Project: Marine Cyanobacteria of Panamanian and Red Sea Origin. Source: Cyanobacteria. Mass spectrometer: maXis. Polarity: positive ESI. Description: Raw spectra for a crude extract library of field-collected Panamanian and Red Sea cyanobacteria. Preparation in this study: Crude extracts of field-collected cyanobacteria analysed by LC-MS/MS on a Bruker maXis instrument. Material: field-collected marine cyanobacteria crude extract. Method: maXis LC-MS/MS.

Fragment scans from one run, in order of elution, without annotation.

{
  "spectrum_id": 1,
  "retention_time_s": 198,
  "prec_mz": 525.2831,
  "peaks": [[123.0428,10],[209.0847,9],[285.1271,6],[291.1345,6],[318.9101,6],[353.1515,10],[373.9824,8],[409.9173,5],[433.9377,8],[525.2871,100]]
}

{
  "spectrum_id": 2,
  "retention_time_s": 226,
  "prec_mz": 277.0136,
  "peaks": [[168.0665,8],[181.0733,6],[195.0915,22],[196.0988,12],[197.1031,4],[259.9943,43],[260.9984,5],[261.9917,51],[275.0176,100],[277.0161,93]]
}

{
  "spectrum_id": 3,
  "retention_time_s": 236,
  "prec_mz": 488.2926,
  "peaks": [[128.0695,10],[137.0592,5],[141.0507,6],[177.0828,7],[187.1140,6],[198.1123,6],[207.0082,9],[211.1474,8],[213.1742,6],[237.1489,9],[241.1922,5],[280.2267,5],[361.1768,5],[365.1450,5],[413.2599,7],[435.2239,7],[456.2422,6],[470.2874,31],[471.2918,6],[472.2809,7],[485.3011,6],[488.2988,100]]
}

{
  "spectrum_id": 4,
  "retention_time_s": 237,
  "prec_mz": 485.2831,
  "peaks": [[133.1134,37],[199.1504,37],[217.0845,62],[227.0525,34],[227.1154,34],[241.1552,43],[256.2396,40],[257.1701,41],[280.1516,33],[281.1263,52],[307.0268,34],[337.2482,39],[364.1513,37],[412.2834,100],[413.2707,44],[422.7511,41],[430.2909,85],[448.2979,88],[466.3112,78],[467.3256,78],[470.2823,40],[483.2402,55]]
}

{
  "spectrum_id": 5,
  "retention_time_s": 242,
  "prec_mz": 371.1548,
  "peaks": [[151.0721,9],[177.0892,5],[189.0750,4],[209.1201,5],[212.0727,5],[215.9852,7],[237.0981,5],[255.1451,6],[267.0202,4],[271.0733,6],[271.1622,6],[300.1440,5],[335.2247,6],[337.1254,4],[339.1330,100],[340.1329,23],[341.1360,4],[353.1528,5],[355.1929,8],[369.1863,7],[369.2991,5],[371.1571,87]]
}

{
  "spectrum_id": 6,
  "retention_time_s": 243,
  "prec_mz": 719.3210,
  "peaks": [[145.1017,6],[257.1326,6],[339.1307,48],[340.1318,10],[341.1429,5],[349.2010,5],[368.1936,7],[368.2541,5],[369.1613,6],[371.1574,100],[372.1580,25],[373.1747,8],[373.1983,6],[374.1665,5],[374.2430,5],[375.2040,5],[377.2313,5],[412.2867,7],[413.2918,6],[466.3158,6],[485.2789,6],[504.2624,10]]
}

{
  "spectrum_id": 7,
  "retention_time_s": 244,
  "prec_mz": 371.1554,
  "peaks": [[105.0664,6],[123.0384,6],[149.0919,5],[175.1136,7],[179.1076,7],[186.8879,6],[195.0563,6],[228.0961,6],[233.1557,6],[268.1050,6],[283.1468,7],[289.1452,7],[294.8656,8],[295.1682,6],[314.2024,5],[335.2177,5],[339.1317,100],[340.1329,16],[341.1407,12],[368.9121,8],[369.2162,7],[371.1577,65]]
}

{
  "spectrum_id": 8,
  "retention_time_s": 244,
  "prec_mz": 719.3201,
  "peaks": [[257.1251,13],[258.1273,15],[337.2532,9],[339.1329,77],[340.1353,13],[351.2109,20],[361.2064,8],[367.1994,11],[371.1564,100],[372.1590,22],[373.1581,9],[373.1962,14],[375.1950,9],[377.2255,11],[391.2221,9],[412.2863,17],[413.2081,21],[430.2854,9],[466.3213,10],[488.3002,11],[504.2612,10],[505.2673,8]]
}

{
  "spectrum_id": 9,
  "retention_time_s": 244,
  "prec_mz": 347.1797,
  "peaks": [[153.0931,9],[173.0710,8],[189.0994,9],[203.1471,14],[213.0664,8],[214.1168,16],[215.0804,10],[228.0885,10],[229.0933,8],[229.1320,31],[242.1049,17],[243.1129,16],[255.1058,10],[257.1281,50],[258.1309,22],[285.1231,65],[286.1286,14],[317.1500,100],[318.1465,20],[329.1820,9],[345.1617,9],[347.1834,31]]
}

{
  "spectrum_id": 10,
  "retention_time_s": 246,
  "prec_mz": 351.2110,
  "peaks": [[105.0720,13],[121.0974,7],[129.0732,8],[131.0875,10],[137.0947,8],[147.1194,8],[177.0914,7],[177.1355,6],[193.0831,7],[203.1405,15],[226.1360,6],[229.1261,7],[258.1288,7],[310.1442,6],[313.1781,12],[317.1468,10],[319.1454,7],[331.1831,11],[333.2083,6],[334.2241,6],[349.1949,29],[351.2148,100]]
}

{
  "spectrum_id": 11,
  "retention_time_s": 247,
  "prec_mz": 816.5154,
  "peaks": [[319.1490,9],[337.2531,9],[350.2038,14],[351.2133,28],[352.2158,10],[364.1494,7],[367.2110,9],[403.2422,9],[412.2816,29],[413.2901,17],[432.2948,8],[450.1657,8],[466.3175,17],[467.2691,8],[467.3202,11],[481.2436,8],[488.2965,100],[489.2989,61],[490.2512,8],[490.3037,10],[504.2648,13],[816.5211,8]]
}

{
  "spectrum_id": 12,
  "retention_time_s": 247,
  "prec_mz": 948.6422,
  "peaks": [[302.1719,7],[319.2324,7],[341.3885,8],[367.1919,8],[391.2044,10],[402.2165,8],[412.2830,59],[413.2792,28],[430.2932,34],[431.3004,16],[448.3026,11],[466.3200,24],[467.3137,25],[483.3385,13],[488.2973,100],[489.3005,30],[504.2704,10],[505.2603,8],[533.2946,8],[658.2803,8],[931.6284,27],[932.6304,16]]
}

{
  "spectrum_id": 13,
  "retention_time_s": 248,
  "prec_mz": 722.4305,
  "peaks": [[229.0940,9],[243.8060,5],[257.1277,100],[258.1343,20],[259.1306,5],[351.2098,5],[363.2139,7],[375.2136,7],[377.2304,13],[379.2363,6],[391.2069,6],[395.1893,6],[397.2557,10],[412.2867,6],[430.2970,6],[435.2312,5],[436.2615,7],[437.1801,6],[437.2477,6],[448.3081,9],[466.3205,10],[504.2633,9]]
}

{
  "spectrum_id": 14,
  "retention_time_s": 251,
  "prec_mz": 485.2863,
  "peaks": [[128.0668,10],[147.1200,11],[158.0809,11],[176.0731,9],[199.1462,10],[227.1428,14],[255.1716,12],[280.1565,11],[319.2393,22],[337.2534,34],[338.2513,9],[412.2849,100],[413.2850,24],[430.2957,23],[431.2975,16],[448.3065,19],[449.3042,12],[466.3158,71],[467.3174,21],[470.2893,26],[476.2852,14],[485.2905,52]]
}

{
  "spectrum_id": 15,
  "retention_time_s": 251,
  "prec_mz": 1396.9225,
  "peaks": [[412.2848,27],[413.2886,7],[430.2930,52],[431.2991,15],[432.3030,6],[448.3067,38],[449.3104,16],[450.3172,5],[466.3155,100],[467.3178,32],[467.4176,4],[468.3215,6],[469.3241,3],[931.6277,73],[932.6266,38],[933.6287,13],[1396.9298,7]]
}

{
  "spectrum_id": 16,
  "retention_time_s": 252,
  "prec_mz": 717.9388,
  "peaks": [[337.2503,21],[365.2334,11],[371.1797,10],[375.2105,14],[377.2278,23],[385.1776,23],[391.2052,13],[395.2339,11],[412.2826,78],[413.2854,22],[430.2899,50],[431.2976,22],[448.3025,23],[466.3162,56],[467.3175,15],[485.2945,13],[488.2997,19],[504.2636,100],[505.2647,44],[522.2786,13],[523.2782,20],[717.9435,14]]
}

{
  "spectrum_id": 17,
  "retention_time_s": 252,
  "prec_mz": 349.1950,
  "peaks": [[88.9098,9],[107.0501,13],[109.1012,8],[129.0693,16],[131.0175,9],[145.0647,8],[149.0975,7],[154.0767,11],[167.0847,7],[203.1434,28],[204.1450,7],[205.1172,13],[216.0760,10],[234.1190,9],[257.1466,8],[273.1996,9],[295.1544,7],[301.1515,9],[313.1764,11],[347.1774,100],[347.2647,9],[349.1993,50]]
}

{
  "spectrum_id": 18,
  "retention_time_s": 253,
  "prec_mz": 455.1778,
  "peaks": [[114.0898,9],[128.0729,11],[133.0608,9],[157.0983,12],[161.0843,13],[179.0716,34],[191.0682,14],[204.0589,14],[206.0832,11],[218.0796,31],[219.0848,10],[220.0957,14],[232.0975,15],[233.0968,15],[258.1030,9],[259.1057,50],[277.1180,22],[332.1045,8],[437.1710,22],[438.1735,9],[453.2717,16],[455.1811,100]]
}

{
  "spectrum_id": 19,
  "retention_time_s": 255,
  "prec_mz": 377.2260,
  "peaks": [[111.0477,8],[113.0617,9],[131.0824,9],[148.1240,9],[157.0652,10],[157.1020,12],[161.0963,11],[163.1099,12],[164.0681,13],[191.0237,8],[210.1111,8],[229.0826,8],[231.1401,10],[245.1555,8],[257.1319,14],[258.1275,8],[332.1659,15],[357.1973,12],[360.2095,8],[361.2027,8],[375.2135,29],[377.2275,100]]
}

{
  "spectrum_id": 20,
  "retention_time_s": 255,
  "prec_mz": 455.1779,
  "peaks": [[135.0801,13],[142.0850,10],[172.0365,9],[176.0659,8],[179.0683,27],[191.0696,12],[203.0676,11],[204.0740,10],[205.0801,11],[206.0821,10],[218.0799,27],[220.0988,14],[232.0953,18],[259.1058,47],[277.1179,17],[308.1461,9],[404.2695,8],[414.1179,8],[437.1754,16],[438.1768,10],[453.2693,10],[455.1804,100]]
}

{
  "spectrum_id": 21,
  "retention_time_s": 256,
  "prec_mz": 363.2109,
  "peaks": [[131.0871,11],[137.0241,7],[144.0711,7],[183.0310,7],[193.0500,7],[203.1075,7],[239.1823,8],[243.1231,12],[257.1251,10],[283.1091,16],[283.1671,10],[315.1331,12],[329.1412,10],[329.2832,8],[331.1651,15],[333.2142,9],[347.1401,12],[349.1962,7],[361.1741,7],[361.1995,13],[361.2380,8],[363.2151,100]]
}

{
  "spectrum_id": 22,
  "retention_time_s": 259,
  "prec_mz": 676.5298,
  "peaks": [[131.0864,16],[137.0966,19],[138.1268,12],[145.0988,27],[177.1249,10],[197.1351,15],[337.2384,10],[349.1942,16],[349.2513,14],[351.2145,15],[353.2283,11],[367.2466,10],[371.1818,11],[377.2285,10],[381.2792,11],[387.2044,11],[413.3030,11],[445.3374,12],[541.4058,18],[613.4831,10],[644.5092,18],[676.5347,100]]
}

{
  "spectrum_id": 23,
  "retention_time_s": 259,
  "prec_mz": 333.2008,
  "peaks": [[117.0751,6],[119.0831,6],[128.0590,11],[147.1147,6],[157.1021,9],[165.0739,7],[171.1296,6],[173.0643,8],[189.0880,6],[189.1287,6],[191.1233,7],[257.1300,7],[271.1641,9],[285.1305,6],[293.1355,6],[299.2057,6],[313.1773,6],[314.1898,6],[315.2174,8],[317.2110,19],[331.1878,73],[333.2014,100]]
}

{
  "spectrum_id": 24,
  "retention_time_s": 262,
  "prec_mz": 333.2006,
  "peaks": [[105.0672,15],[117.0695,13],[119.0496,12],[124.1307,9],[129.0728,13],[133.1034,11],[145.0650,11],[145.1041,14],[147.1207,10],[173.0920,9],[187.1545,8],[203.0666,10],[207.1024,9],[214.1059,8],[215.0918,11],[229.1352,11],[297.1842,13],[299.1940,8],[317.2115,25],[331.1875,53],[331.2224,17],[333.2040,100]]
}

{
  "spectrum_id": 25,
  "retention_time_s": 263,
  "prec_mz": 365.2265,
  "peaks": [[109.0980,6],[111.0468,5],[117.0727,5],[126.0636,7],[129.0759,7],[133.0657,7],[153.0527,7],[187.1176,6],[193.1259,6],[203.1023,6],[205.1177,6],[212.0978,6],[229.0883,5],[231.1378,5],[299.1964,10],[313.1841,5],[331.1821,5],[349.1968,20],[350.2017,5],[363.1911,6],[363.2460,5],[365.2290,100]]
}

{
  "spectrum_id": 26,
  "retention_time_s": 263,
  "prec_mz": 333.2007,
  "peaks": [[105.0692,11],[145.0663,6],[161.0625,6],[169.1042,7],[171.1152,15],[173.0956,11],[197.1612,8],[207.1423,8],[211.0985,6],[217.1257,6],[229.1417,7],[269.1872,8],[271.1713,12],[273.1853,8],[285.1250,10],[297.1838,10],[311.1028,8],[313.1784,12],[315.1964,9],[317.2132,11],[331.1860,53],[333.2024,100]]
}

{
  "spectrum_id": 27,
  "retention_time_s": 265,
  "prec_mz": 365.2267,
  "peaks": [[105.0720,6],[119.0909,4],[121.0665,4],[129.0677,4],[131.0835,5],[133.1025,5],[141.0704,4],[147.0729,7],[155.0832,5],[157.0977,4],[163.0717,4],[173.0931,4],[205.1206,8],[239.0972,5],[273.1756,5],[309.1405,4],[313.1786,6],[331.1873,7],[349.1997,8],[363.2162,7],[363.2491,10],[365.2297,100]]
}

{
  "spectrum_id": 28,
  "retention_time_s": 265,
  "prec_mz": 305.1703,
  "peaks": [[105.0660,10],[107.0868,6],[109.1011,7],[119.0462,5],[147.0777,7],[147.1157,5],[161.0994,6],[161.1344,11],[163.1454,6],[173.0948,7],[173.1319,7],[185.1303,6],[199.1070,6],[231.1724,7],[239.1843,6],[245.1523,6],[269.2303,13],[275.1904,7],[287.2359,9],[289.1737,8],[303.2308,9],[305.1726,100]]
}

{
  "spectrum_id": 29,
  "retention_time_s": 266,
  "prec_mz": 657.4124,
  "peaks": [[222.0195,14],[291.1534,13],[304.1866,24],[333.2005,56],[334.2011,17],[347.1842,34],[349.1985,34],[350.2043,25],[365.2271,16],[367.2389,15],[371.1971,15],[373.2063,15],[375.2117,11],[376.2198,13],[377.2309,83],[378.2308,13],[379.2407,17],[397.2474,11],[411.1648,12],[625.3892,14],[655.4266,12],[657.4174,100]]
}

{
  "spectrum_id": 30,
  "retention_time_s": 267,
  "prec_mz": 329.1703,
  "peaks": [[119.0828,11],[121.1027,13],[122.0984,14],[133.1038,14],[135.0201,14],[145.1029,13],[151.0740,21],[159.1195,16],[170.0557,14],[170.0946,14],[175.1415,11],[193.1235,14],[211.1351,12],[223.1702,17],[241.0593,14],[245.1681,13],[248.1197,14],[254.1299,16],[275.1993,37],[286.1436,17],[309.1967,14],[329.1726,100]]
}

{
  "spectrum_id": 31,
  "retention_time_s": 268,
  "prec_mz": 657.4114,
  "peaks": [[203.1385,11],[253.0750,10],[268.0856,11],[304.1867,14],[331.1886,14],[333.2022,21],[347.1550,15],[347.1772,10],[349.1963,37],[351.2117,17],[367.1763,13],[373.1943,13],[377.2289,46],[378.2347,12],[379.2412,11],[424.0939,14],[425.1584,12],[593.3803,13],[613.4312,13],[623.1263,21],[625.3903,12],[657.4182,100]]
}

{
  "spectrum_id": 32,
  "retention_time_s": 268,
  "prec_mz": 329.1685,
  "peaks": [[105.8569,24],[119.0865,30],[121.1027,21],[133.0983,36],[135.0755,25],[143.0808,26],[147.0787,26],[147.1099,29],[149.0964,20],[157.1056,40],[161.0968,27],[175.1059,24],[217.1558,20],[243.1335,19],[255.1720,27],[267.1731,21],[273.1732,21],[277.1807,19],[299.1288,24],[304.6682,21],[313.1798,28],[329.1710,100]]
}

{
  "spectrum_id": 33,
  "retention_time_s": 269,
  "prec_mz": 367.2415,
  "peaks": [[121.0282,10],[121.0647,8],[137.0604,9],[143.0840,8],[147.0429,8],[147.0812,9],[170.0670,8],[177.1303,10],[199.1183,9],[201.0896,8],[203.1435,10],[205.1225,8],[221.0675,8],[283.0815,8],[285.1881,11],[313.1783,25],[331.1921,31],[333.2072,8],[349.1993,50],[350.2027,10],[365.2300,58],[367.2460,100]]
}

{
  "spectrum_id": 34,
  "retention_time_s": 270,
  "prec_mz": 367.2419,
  "peaks": [[137.0614,10],[148.0818,10],[155.0719,13],[159.1239,12],[163.0372,11],[175.1087,15],[183.1145,10],[187.0729,18],[187.1104,11],[237.1475,12],[311.1662,17],[313.1834,29],[329.1718,12],[331.1910,28],[332.1891,13],[347.1822,13],[349.1995,43],[350.2066,19],[351.1939,12],[365.1940,14],[365.2251,21],[367.2438,100]]
}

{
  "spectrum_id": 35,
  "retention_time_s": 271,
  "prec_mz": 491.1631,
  "peaks": [[122.0239,15],[139.0484,25],[142.0660,18],[165.0640,13],[170.0596,21],[181.1016,9],[198.0523,14],[215.0806,13],[216.0685,31],[217.0707,9],[241.0973,17],[277.0971,11],[350.1311,8],[353.1247,15],[354.1346,8],[375.2275,9],[379.1431,11],[403.2124,9],[488.2639,7],[489.3065,13],[489.3582,8],[491.1690,100]]
}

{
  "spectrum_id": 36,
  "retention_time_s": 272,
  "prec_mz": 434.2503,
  "peaks": [[120.0870,9],[128.0692,8],[135.0870,7],[142.0853,14],[166.0848,19],[170.1163,11],[175.0717,7],[175.1059,10],[185.0952,10],[187.0457,7],[197.0944,7],[198.1122,100],[199.1172,13],[211.1246,6],[325.2321,7],[333.1988,9],[338.8542,7],[362.3137,7],[393.2962,7],[431.2310,9],[432.2119,8],[434.2519,73]]
}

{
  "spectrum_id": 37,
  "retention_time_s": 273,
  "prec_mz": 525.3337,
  "peaks": [[131.0266,9],[143.0761,14],[145.0998,8],[169.0935,15],[169.1157,10],[180.1037,9],[201.1525,12],[207.1397,11],[209.1317,9],[268.0824,10],[282.1784,8],[315.1924,8],[317.1838,10],[328.1763,11],[347.2218,10],[367.1635,9],[368.1722,10],[370.2407,9],[379.2292,11],[523.2589,12],[523.3011,14],[525.3406,100]]
}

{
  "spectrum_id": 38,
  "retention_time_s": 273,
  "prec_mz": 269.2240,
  "peaks": [[105.0690,100],[106.0717,10],[119.0875,15],[122.0952,18],[123.1162,9],[128.0624,7],[133.0999,7],[143.0847,9],[145.1031,17],[155.0899,12],[157.1000,19],[159.1149,26],[161.1301,11],[170.1043,7],[171.1176,9],[173.1303,13],[199.1500,8],[211.1468,14],[213.1645,14],[214.1651,12],[226.1725,10],[269.2267,80]]
}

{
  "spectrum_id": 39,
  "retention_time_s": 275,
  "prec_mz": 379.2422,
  "peaks": [[99.0297,4],[127.1064,5],[133.0978,5],[137.0621,7],[145.1011,7],[147.1156,8],[151.1116,5],[159.1217,6],[160.1187,6],[171.1151,6],[212.0486,5],[225.0993,5],[241.1053,6],[245.1553,5],[295.1518,7],[299.1940,5],[331.1901,6],[345.2393,6],[371.2145,5],[377.1895,6],[377.2287,69],[379.2443,100]]
}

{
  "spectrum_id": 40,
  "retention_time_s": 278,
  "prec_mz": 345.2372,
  "peaks": [[105.0400,3],[107.0848,5],[109.1001,5],[132.0546,4],[147.1147,5],[159.1175,4],[175.1463,4],[177.1302,4],[187.1472,4],[203.1434,4],[214.0634,3],[224.1018,13],[225.0955,5],[226.0812,8],[247.1493,4],[267.1702,4],[270.2346,5],[274.1566,3],[285.2176,7],[287.2364,4],[325.2102,5],[345.2405,100]]
}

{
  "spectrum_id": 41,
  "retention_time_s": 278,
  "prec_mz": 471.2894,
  "peaks": [[105.0665,6],[109.0752,5],[144.0710,5],[157.0956,6],[175.1146,5],[192.1013,5],[255.0843,5],[258.1529,5],[263.0877,5],[283.0800,5],[329.1890,5],[343.2267,6],[391.1415,6],[393.1768,8],[394.1821,5],[415.2180,6],[437.7163,5],[455.1833,5],[468.2938,7],[469.1948,47],[469.3000,11],[471.2929,100]]
}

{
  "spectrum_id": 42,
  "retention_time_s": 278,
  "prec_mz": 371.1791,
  "peaks": [[76.0830,6],[105.0691,10],[119.0366,6],[131.0834,6],[133.0668,9],[134.0695,6],[151.0717,9],[161.1018,8],[175.1111,7],[193.1229,10],[197.1306,6],[240.1860,7],[275.2015,12],[276.2057,8],[300.1706,7],[333.2054,12],[351.2109,7],[356.1443,6],[369.1674,12],[369.2216,9],[369.2639,6],[371.1804,100]]
}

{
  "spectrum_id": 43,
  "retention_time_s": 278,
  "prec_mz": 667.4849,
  "peaks": [[105.0732,8],[160.1174,9],[161.1321,10],[175.1519,10],[201.1638,9],[229.1935,15],[247.2063,14],[269.2261,19],[270.2280,9],[287.2369,25],[288.2379,13],[331.1902,11],[333.1999,21],[345.2385,100],[346.2425,19],[347.1828,17],[349.1680,8],[349.1989,13],[355.1880,14],[356.1985,8],[359.2140,11],[379.2416,8]]
}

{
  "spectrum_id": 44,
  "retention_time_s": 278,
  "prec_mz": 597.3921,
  "peaks": [[129.0607,7],[137.0962,8],[187.1490,11],[235.1411,7],[237.0707,6],[265.1855,6],[269.2314,6],[273.1107,8],[284.1557,15],[325.1997,8],[330.2077,6],[333.2037,10],[359.2474,6],[367.1843,8],[376.2642,6],[383.2412,6],[441.2811,17],[568.3777,7],[594.3862,6],[594.4211,7],[595.3400,12],[597.3970,100]]
}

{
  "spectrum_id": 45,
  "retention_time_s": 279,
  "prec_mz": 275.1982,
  "peaks": [[105.0677,23],[109.0980,14],[117.0709,19],[128.0583,12],[130.0744,12],[131.0842,15],[133.1015,15],[145.0634,12],[149.0955,16],[161.0952,20],[171.1127,24],[177.0905,13],[177.1247,12],[183.1149,19],[189.1323,11],[201.1298,11],[213.1673,14],[239.1817,19],[242.1529,13],[257.1900,17],[273.1834,21],[275.2004,100]]
}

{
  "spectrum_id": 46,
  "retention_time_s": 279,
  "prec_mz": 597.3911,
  "peaks": [[159.1198,6],[237.1657,7],[273.1878,7],[291.1937,7],[331.1820,7],[343.6633,5],[349.1709,6],[383.2399,6],[397.2518,5],[417.2602,5],[418.9398,5],[425.2909,8],[441.2816,12],[444.7388,5],[447.2126,5],[447.2631,6],[455.2959,7],[552.3242,5],[568.3557,6],[594.3830,6],[595.3588,8],[597.3952,100]]
}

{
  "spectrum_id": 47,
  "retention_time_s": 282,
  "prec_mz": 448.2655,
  "peaks": [[101.0589,11],[137.0911,14],[138.1017,10],[143.0718,11],[156.0990,9],[157.1001,13],[166.0817,12],[169.0859,9],[169.1282,10],[170.0866,11],[175.1068,9],[184.0960,31],[197.1286,10],[212.1263,54],[213.1262,18],[257.1509,15],[273.1523,17],[289.1780,17],[379.2380,9],[389.1416,8],[446.2588,9],[448.2675,100]]
}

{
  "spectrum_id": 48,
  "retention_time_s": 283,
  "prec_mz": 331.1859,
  "peaks": [[91.0548,5],[107.0499,5],[129.0690,5],[131.0871,6],[133.1042,4],[141.0706,5],[142.0811,3],[145.0613,5],[146.1049,3],[155.0885,3],[159.1183,4],[173.1292,4],[199.1089,4],[201.1299,7],[233.1096,4],[269.2299,7],[277.2231,5],[287.2378,5],[313.1808,7],[315.1890,3],[316.1963,3],[331.1868,100]]
}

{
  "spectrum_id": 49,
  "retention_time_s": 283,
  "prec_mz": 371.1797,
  "peaks": [[131.0857,5],[151.1100,6],[157.1045,7],[164.1020,4],[173.1127,4],[191.1040,5],[203.1545,4],[226.1121,5],[245.1150,4],[256.1724,4],[257.1878,7],[275.2033,4],[293.2047,6],[294.1859,6],[302.1669,5],[333.2034,10],[349.2052,4],[353.2455,4],[363.2181,5],[369.1688,22],[369.2625,4],[371.1831,100]]
}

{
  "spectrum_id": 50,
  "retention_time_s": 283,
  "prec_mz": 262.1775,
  "peaks": [[105.0700,7],[106.0760,7],[128.0537,7],[133.1006,6],[136.1197,7],[142.0859,29],[142.1273,7],[161.0647,8],[161.0961,18],[163.1089,20],[176.0994,7],[181.1088,32],[189.0908,14],[194.1153,8],[202.0774,7],[204.1876,7],[210.0839,8],[217.1501,7],[222.1462,7],[246.1217,10],[260.2426,8],[262.1802,100]]
}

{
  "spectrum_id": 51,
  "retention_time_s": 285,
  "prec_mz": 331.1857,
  "peaks": [[117.0663,3],[129.0683,2],[137.0919,4],[137.1291,2],[143.0845,3],[145.1024,5],[149.1007,3],[160.0965,3],[161.1006,4],[197.1367,4],[223.0534,3],[265.1492,2],[269.1913,5],[287.2310,4],[287.8185,3],[290.1562,3],[297.1823,3],[313.1852,4],[315.1944,5],[315.2332,3],[329.2446,3],[331.1896,100]]
}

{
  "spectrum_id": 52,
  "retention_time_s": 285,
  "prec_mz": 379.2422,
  "peaks": [[121.0635,3],[149.1573,4],[151.0310,4],[151.0725,3],[158.1247,3],[161.1333,5],[164.0998,3],[195.1952,4],[203.1432,4],[210.1565,3],[241.0965,8],[244.1343,4],[244.1699,3],[254.1303,4],[291.1876,5],[292.1060,3],[331.2015,4],[331.6883,4],[359.2325,3],[377.1915,4],[377.2308,12],[379.2453,100]]
}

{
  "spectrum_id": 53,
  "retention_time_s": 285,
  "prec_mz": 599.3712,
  "peaks": [[182.0211,4],[291.1908,3],[331.1843,4],[383.2480,3],[441.2850,10],[442.2863,5],[456.2963,3],[565.3638,3],[567.3483,3],[568.3459,4],[568.4029,3],[597.3986,93],[599.3777,100]]
}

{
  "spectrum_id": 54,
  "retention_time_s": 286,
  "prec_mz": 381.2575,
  "peaks": [[105.0691,5],[113.0567,7],[119.0860,9],[133.1029,5],[137.0606,5],[161.1238,5],[183.1551,5],[184.0795,5],[199.1130,6],[212.0752,6],[225.1018,9],[230.0623,7],[241.0979,22],[244.1231,5],[257.1893,7],[258.0576,7],[259.0297,5],[267.2238,6],[295.1218,9],[305.1549,5],[379.2433,85],[381.2616,100]]
}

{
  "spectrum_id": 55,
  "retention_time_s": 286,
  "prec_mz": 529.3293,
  "peaks": [[109.0638,2],[119.0876,3],[131.0804,2],[145.0972,2],[147.1175,2],[153.8819,3],[179.1061,2],[203.1066,4],[235.8662,3],[244.1246,3],[286.1170,3],[287.2429,2],[293.1910,2],[333.2038,2],[337.7135,3],[348.1692,2],[373.2300,2],[387.1327,3],[526.3402,5],[526.4094,2],[527.3376,4],[529.3341,100]]
}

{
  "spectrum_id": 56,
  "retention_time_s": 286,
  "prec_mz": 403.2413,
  "peaks": [[107.0843,6],[111.0471,6],[113.0576,10],[117.0528,6],[119.0477,6],[128.0614,10],[135.1138,5],[141.0492,6],[147.1166,9],[155.1056,6],[157.0176,5],[174.0743,5],[179.1122,5],[181.0804,6],[182.0967,5],[230.1415,5],[319.1567,7],[341.2114,5],[347.1331,15],[383.2480,5],[401.2264,15],[403.2468,100]]
}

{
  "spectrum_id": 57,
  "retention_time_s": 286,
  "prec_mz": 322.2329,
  "peaks": [[107.0864,7],[117.0683,12],[133.0997,9],[145.1053,7],[155.0833,13],[159.1115,10],[165.1280,10],[174.1390,8],[185.1406,8],[192.1340,7],[257.1902,9],[260.2186,7],[275.2038,7],[277.2167,6],[284.0585,8],[307.1889,5],[320.1737,11],[320.2224,7],[322.2338,100]]
}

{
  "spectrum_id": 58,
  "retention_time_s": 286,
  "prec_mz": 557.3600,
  "peaks": [[105.0667,7],[111.0811,10],[137.0978,4],[145.0208,5],[159.1140,5],[163.1136,4],[191.0768,5],[199.1551,4],[219.1287,6],[253.1971,5],[263.1528,4],[284.1609,3],[315.1833,4],[332.1967,5],[337.2952,4],[345.1976,3],[369.1628,4],[537.2290,4],[555.2709,5],[555.3423,6],[555.4601,4],[557.3652,100]]
}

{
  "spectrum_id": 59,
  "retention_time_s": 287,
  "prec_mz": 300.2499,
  "peaks": [[137.0942,4],[141.0694,4],[143.0812,4],[145.1005,4],[171.1417,3],[219.2126,8],[220.2240,3],[237.2197,17],[254.2478,5],[255.2300,7],[282.2426,100],[283.2463,13]]
}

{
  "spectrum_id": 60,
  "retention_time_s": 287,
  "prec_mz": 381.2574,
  "peaks": [[131.0848,6],[133.0999,5],[136.1547,6],[143.0871,12],[147.0753,7],[155.0533,7],[171.0854,5],[183.1036,6],[187.1545,6],[241.0919,5],[254.2055,5],[263.0942,6],[277.1730,7],[280.1670,6],[313.1762,6],[315.2067,5],[330.1390,6],[361.2897,5],[370.2165,7],[378.2537,7],[379.2448,41],[381.2601,100]]
}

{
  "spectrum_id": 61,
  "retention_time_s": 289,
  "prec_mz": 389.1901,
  "peaks": [[105.0695,5],[107.0834,6],[117.0154,4],[119.0836,6],[136.0768,3],[139.0364,4],[159.1179,7],[169.0456,8],[194.0903,4],[226.1778,4],[232.1934,4],[241.1208,5],[278.0759,5],[279.1784,4],[297.1987,4],[327.2286,68],[328.2331,19],[345.2468,4],[373.2708,4],[387.2018,7],[387.2494,20],[389.1928,100]]
}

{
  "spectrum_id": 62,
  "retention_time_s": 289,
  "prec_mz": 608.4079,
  "peaks": [[137.0953,6],[163.1047,7],[195.1057,7],[227.1839,5],[249.0727,7],[260.1378,8],[282.2473,6],[333.2036,6],[336.6536,5],[346.2193,5],[361.2404,8],[400.2444,6],[420.2922,7],[429.1948,5],[451.3099,5],[455.2995,7],[481.2697,5],[510.2540,7],[576.3774,9],[578.3945,14],[579.4020,8],[608.4133,100]]
}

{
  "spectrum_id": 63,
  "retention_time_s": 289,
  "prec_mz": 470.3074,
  "peaks": [[114.0556,9],[127.0750,11],[131.0834,9],[137.0659,7],[142.0844,14],[156.1007,14],[170.1188,10],[184.0936,12],[185.1032,10],[197.1361,9],[223.0362,7],[227.1450,9],[266.1791,8],[284.1859,32],[285.1862,14],[340.2015,10],[393.1820,12],[395.1874,10],[467.2665,8],[468.2635,8],[468.2943,11],[470.3097,100]]
}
